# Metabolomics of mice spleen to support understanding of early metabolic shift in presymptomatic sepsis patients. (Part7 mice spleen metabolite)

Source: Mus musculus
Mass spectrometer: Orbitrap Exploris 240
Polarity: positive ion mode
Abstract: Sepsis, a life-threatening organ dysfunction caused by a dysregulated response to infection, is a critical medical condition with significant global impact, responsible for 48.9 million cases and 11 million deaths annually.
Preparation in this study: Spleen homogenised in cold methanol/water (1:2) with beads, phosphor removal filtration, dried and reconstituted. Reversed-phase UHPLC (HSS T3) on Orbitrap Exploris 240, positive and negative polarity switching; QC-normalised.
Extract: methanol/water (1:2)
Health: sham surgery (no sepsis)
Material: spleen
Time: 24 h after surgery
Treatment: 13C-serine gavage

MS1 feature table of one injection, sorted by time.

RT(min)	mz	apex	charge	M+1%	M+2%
5.96	588.357	1.5e5	-	-	-
5.97	666.362	7.7e5	2	66	-
5.97	199.144	3.9e5	-	-	-
5.97	361.198	3.9e5	-	-	-
5.97	580.692	3.7e5	-	-	-
5.97	344.228	3.0e5	-	-	-
5.97	250.093	2.9e5	-	-	-
5.97	442.748	2.0e5	2	53	-
5.97	526.361	1.4e5	2	68	-
5.98	334.161	8.4e5	-	-	-
5.98	463.781	4.5e5	-	-	-
5.98	463.530	3.6e5	2	68	-
5.98	692.371	2.2e5	3	87	-
5.98	556.643	1.5e5	-	-	-
5.99	401.287	1.7e6	1	17	-
5.99	503.793	1.5e6	-	-	-
5.99	503.542	1.5e6	2	59	-
5.99	617.705	1.2e6	3	104	-
5.99	670.319	9.2e5	2	65	-
5.99	689.026	7.8e5	3	92	-
5.99	436.569	7.0e5	3	74	-
5.99	71.485	6.1e5	-	-	-
5.99	447.215	6.0e5	3	62	-
5.99	654.351	5.8e5	2	77	-
5.99	678.381	5.3e5	3	118	-
5.99	504.294	3.9e5	-	-	-
5.99	283.126	3.6e5	-	-	-
5.99	696.354	2.7e5	3	63	-
5.99	688.692	2.7e5	-	-	-
5.99	681.309	2.6e5	-	-	-
5.99	333.143	2.6e5	-	-	-
5.99	454.542	2.5e5	-	-	-
5.99	446.880	2.5e5	-	-	-
5.99	165.112	1.7e5	-	-	-
5.99	183.149	1.6e5	-	-	-
5.99	197.128	1.4e5	-	-	-
5.99	673.395	1.4e5	-	-	-
5.99	443.790	1.4e5	2	83	-
6.00	255.131	8.0e5	-	-	-
6.00	133.086	4.9e5	-	-	-
6.00	658.341	4.4e5	3	102	-
6.00	215.139	3.2e5	-	-	-
6.00	362.164	3.0e5	-	-	-
6.00	120.065	3.0e5	-	-	-
6.00	177.112	1.8e5	-	-	-
6.00	613.534	1.7e5	-	-	-
6.01	256.175	6.8e5	-	-	-
6.01	507.269	4.0e5	2	59	-
6.01	685.616	3.7e5	-	-	-
6.01	251.106	3.5e5	-	-	-
6.01	595.017	3.1e5	-	-	-
6.01	269.096	2.7e5	-	-	-
6.01	458.746	2.7e5	-	-	-
6.01	824.074	2.2e5	-	-	-
6.01	626.307	1.3e5	-	-	-
6.02	354.706	9.9e5	2	39	-
6.02	267.134	8.7e5	-	-	-
6.02	219.134	8.0e5	-	-	-
6.02	630.843	4.9e5	2	70	-
6.02	269.111	4.5e5	-	-	-
6.02	201.123	3.4e5	-	-	-
6.02	576.344	3.1e5	-	-	-
6.02	685.866	3.0e5	-	-	-
6.02	712.400	3.0e5	2	55	-
6.02	646.715	2.3e5	3	109	-
6.02	304.187	2.3e5	-	-	-
6.02	398.719	2.1e5	2	42	-
6.02	450.216	2.0e5	-	-	-
6.02	537.272	2.0e5	-	-	-
6.02	708.402	1.7e5	-	-	-
6.02	347.054	1.7e5	-	-	-
6.02	616.666	1.5e5	3	116	-
6.03	694.734	1.6e6	3	122	-
6.03	653.796	5.9e5	2	57	-
6.03	302.207	4.6e5	-	-	-
6.03	521.553	4.3e5	-	-	-
6.03	521.302	3.9e5	2	67	-
6.03	221.095	3.7e5	-	-	-
6.03	334.140	2.5e5	-	-	-
6.03	391.730	2.1e5	-	-	-
6.03	351.243	1.4e5	3	66	-
6.04	310.140	6.1e5	-	-	-
6.04	104.053	4.9e5	-	-	-
6.04	441.242	4.2e5	3	47	-
6.04	451.887	4.1e5	-	-	-
6.04	744.088	3.7e5	3	125	-
6.04	296.158	3.5e5	-	-	-
6.04	581.869	2.3e5	-	-	-
6.04	373.245	2.2e5	-	-	-
6.04	702.060	1.8e5	-	-	-
6.04	208.133	1.4e5	-	-	-
6.06	410.227	8.3e5	2	31	-
6.06	218.084	7.6e5	-	-	-
6.06	654.357	7.3e5	1	29	-
6.06	292.133	6.8e5	-	-	-
6.06	677.327	6.6e5	2	60	-
6.06	661.359	5.0e5	2	83	-
6.06	189.106	4.4e5	-	-	-
6.06	313.186	3.7e5	-	-	-
6.06	172.079	2.3e5	-	-	-
6.06	330.213	1.7e5	-	-	-
6.06	377.714	1.7e5	-	-	-
6.06	795.251	1.6e5	-	-	-
6.06	715.903	1.5e5	-	-	-
6.07	295.165	1.5e6	1	15	-
6.07	516.777	1.3e6	2	53	-
6.07	275.100	1.1e6	-	-	-
6.07	341.206	5.4e5	-	-	-
6.07	633.361	3.9e5	3	99	-
6.07	453.258	3.3e5	2	47	-
6.07	456.767	3.2e5	2	36	-
6.07	652.700	2.7e5	-	-	-
6.07	260.160	2.1e5	-	-	-
6.07	350.171	2.1e5	-	-	-
6.07	629.368	1.8e5	-	-	-
6.07	207.113	1.7e5	-	-	-
6.07	710.037	1.6e5	3	71	-
6.08	491.259	1.3e6	1	40	-
6.08	606.877	1.0e6	2	66	-
6.08	166.086	4.4e5	-	-	-
6.08	407.265	3.6e5	-	-	-
6.08	817.947	3.0e5	2	86	-
6.08	404.920	2.8e5	3	67	-
6.08	523.196	2.5e5	-	-	-
6.08	376.724	2.4e5	-	-	-
6.08	413.239	1.8e5	-	-	-
6.08	583.335	1.4e5	-	-	-
6.09	302.111	1.1e6	-	-	-
6.09	700.068	9.5e5	3	107	-
6.09	263.103	5.5e5	-	-	-
6.09	543.386	4.2e5	-	-	-
6.09	371.229	3.7e5	-	-	-
6.09	302.219	3.4e5	-	-	-
6.09	675.727	3.4e5	-	-	-
6.09	638.031	2.4e5	3	151	-
6.09	958.768	1.5e5	-	-	-
6.10	584.304	9.3e5	1	27	-
6.10	378.202	7.9e5	1	17	-
6.10	300.199	6.1e5	2	40	-
6.10	372.190	5.5e5	2	36	-
6.10	599.390	5.4e5	1	37	-
6.10	452.755	2.4e5	-	-	-
6.10	430.266	2.2e5	-	-	-
6.10	318.148	2.1e5	-	-	-
6.10	169.086	1.5e5	-	-	-
6.10	400.184	1.4e5	-	-	-
6.11	213.160	1.7e6	-	-	-
6.11	294.145	1.3e6	1	15	-
6.11	391.228	1.1e6	3	68	-
6.11	532.253	7.9e5	2	58	-
6.11	314.207	6.1e5	-	-	-
6.11	413.222	5.7e5	-	-	-
6.11	613.299	2.8e5	-	-	-
6.11	135.102	2.6e5	-	-	-
6.11	185.165	2.5e5	-	-	-
6.11	277.118	2.1e5	-	-	-
6.11	117.091	2.1e5	-	-	-
6.11	603.574	1.8e5	-	-	-
6.11	279.080	1.6e5	-	-	-
6.12	699.405	8.1e5	3	118	-
6.12	359.265	7.0e5	1	17	-
6.12	524.806	6.0e5	2	78	-
6.12	525.056	4.8e5	-	-	-
6.12	892.517	4.7e5	-	-	-
6.12	261.144	4.7e5	-	-	-
6.12	743.933	3.8e5	-	-	-
6.12	892.317	3.3e5	1	20	-
6.12	222.149	3.3e5	-	-	-
6.12	113.096	3.0e5	-	-	-
6.12	388.254	2.7e5	-	-	-
6.12	743.765	2.6e5	3	96	-
6.12	158.118	2.6e5	-	-	-
6.12	676.357	2.6e5	-	-	-
6.12	498.741	2.0e5	-	-	-
6.12	893.119	1.6e5	-	-	-
6.12	445.636	1.5e5	3	78	-
6.12	177.112	1.5e5	-	-	-
6.12	892.116	1.4e5	-	-	-
6.12	724.411	1.4e5	-	-	-
6.13	678.346	1.7e6	1	38	11
6.13	225.121	7.1e5	-	-	-
6.13	290.171	6.6e5	-	-	-
6.13	223.108	5.9e5	-	-	-
6.13	310.140	3.9e5	-	-	-
6.13	892.718	3.9e5	-	-	-
6.13	502.289	3.1e5	-	-	-
6.13	892.918	3.0e5	-	-	-
6.13	902.517	2.3e5	-	-	-
6.13	115.075	1.6e5	-	-	-
6.14	203.139	1.3e6	-	-	-
6.14	276.134	4.8e5	-	-	-
6.15	374.169	1.6e6	-	-	-
6.15	579.275	1.4e6	-	-	-
6.15	602.333	1.2e6	2	60	-
6.15	284.100	1.1e6	-	-	-
6.15	414.236	7.5e5	3	65	-
6.15	227.079	6.4e5	-	-	-
6.15	661.336	5.5e5	2	78	-
6.15	640.839	5.2e5	-	-	-
6.15	314.181	5.2e5	-	-	-
